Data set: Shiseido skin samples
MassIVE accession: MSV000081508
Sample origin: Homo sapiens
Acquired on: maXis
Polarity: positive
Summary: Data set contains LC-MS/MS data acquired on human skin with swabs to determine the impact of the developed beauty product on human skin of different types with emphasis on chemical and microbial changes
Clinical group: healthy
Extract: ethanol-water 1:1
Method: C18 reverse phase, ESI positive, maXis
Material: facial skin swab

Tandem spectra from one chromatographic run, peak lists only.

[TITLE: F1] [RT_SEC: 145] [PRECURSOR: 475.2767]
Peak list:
1) 96.9971 <167>
2) 101.0591 <243>
3) 102.0641 <139>
4) 133.0894 <214>
5) 145.0841 <255>
6) 229.0990 <147>
7) 269.1607 <197>
8) 307.1803 <138>
9) 407.3323 <147>
10) 475.2773 <999>
$$$$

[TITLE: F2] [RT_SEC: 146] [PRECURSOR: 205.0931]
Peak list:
1) 139.0525 <22>
2) 145.0154 <9>
3) 148.0689 <8>
4) 161.0645 <167>
5) 162.0642 <9>
6) 174.0738 <13>
7) 181.0434 <12>
8) 183.0786 <339>
9) 189.0428 <36>
10) 205.0916 <999>
$$$$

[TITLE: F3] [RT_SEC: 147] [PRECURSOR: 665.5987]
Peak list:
1) 163.0583 <33>
2) 183.0835 <35>
3) 205.0913 <999>
4) 206.0948 <71>
5) 207.0566 <110>
6) 248.1139 <35>
7) 367.0625 <34>
8) 409.1756 <82>
9) 458.7173 <34>
10) 569.5280 <32>
$$$$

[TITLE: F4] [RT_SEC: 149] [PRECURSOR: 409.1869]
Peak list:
1) 233.0781 <21>
2) 260.0712 <25>
3) 352.8583 <22>
4) 363.4098 <25>
5) 388.8889 <21>
6) 389.8931 <23>
7) 391.8685 <25>
8) 407.1890 <110>
9) 407.2451 <25>
10) 409.1855 <999>
$$$$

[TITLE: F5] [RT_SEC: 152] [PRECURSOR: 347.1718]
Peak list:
1) 101.0629 <224>
2) 149.0998 <245>
3) 174.0089 <196>
4) 211.0633 <363>
5) 243.9151 <212>
6) 286.1426 <247>
7) 299.9021 <214>
8) 302.0994 <285>
9) 311.1956 <203>
10) 347.1687 <999>
$$$$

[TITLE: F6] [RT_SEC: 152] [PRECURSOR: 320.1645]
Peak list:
1) 163.0529 <999>
2) 181.0573 <496>
3) 189.0681 <421>
4) 207.0521 <427>
5) 219.1048 <402>
6) 223.1422 <433>
7) 228.0816 <622>
8) 260.0131 <465>
9) 273.0818 <534>
10) 310.1722 <647>
$$$$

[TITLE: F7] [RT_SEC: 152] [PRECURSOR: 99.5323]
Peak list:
1) 79.6216 <92>
2) 88.0234 <974>
3) 88.5261 <999>
$$$$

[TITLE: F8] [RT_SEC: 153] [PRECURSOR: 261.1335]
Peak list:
1) 132.0590 <65>
2) 146.0575 <38>
3) 163.0281 <49>
4) 170.1159 <112>
5) 183.0835 <72>
6) 189.0462 <52>
7) 193.0047 <65>
8) 220.0511 <43>
9) 238.9445 <48>
10) 261.1319 <999>
$$$$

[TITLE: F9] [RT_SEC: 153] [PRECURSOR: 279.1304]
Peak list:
1) 86.0969 <299>
2) 166.0844 <182>
3) 182.0672 <205>
4) 186.1024 <208>
5) 194.9179 <268>
6) 204.0822 <276>
7) 211.0870 <293>
8) 250.0744 <367>
9) 251.0871 <256>
10) 279.1282 <999>
$$$$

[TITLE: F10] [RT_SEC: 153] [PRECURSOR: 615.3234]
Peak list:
1) 281.9382 <87>
2) 323.0471 <104>
3) 411.1492 <87>
4) 445.1192 <92>
5) 452.2980 <107>
6) 466.2012 <95>
7) 492.1483 <85>
8) 494.7791 <104>
9) 512.7703 <85>
10) 615.3218 <999>
$$$$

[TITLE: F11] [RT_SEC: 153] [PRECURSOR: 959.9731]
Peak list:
1) 199.1067 <323>
2) 485.1919 <330>
3) 552.6779 <409>
4) 671.2231 <371>
5) 784.2789 <360>
6) 807.2246 <449>
7) 865.9467 <316>
8) 931.5918 <479>
9) 938.9182 <357>
10) 959.9791 <999>
$$$$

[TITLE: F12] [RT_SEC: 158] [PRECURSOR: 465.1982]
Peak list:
1) 207.0630 <35>
2) 249.0640 <38>
3) 349.2009 <44>
4) 366.9295 <40>
5) 368.8854 <43>
6) 407.1817 <119>
7) 407.2180 <46>
8) 446.8643 <52>
9) 463.2137 <39>
10) 465.1961 <999>
$$$$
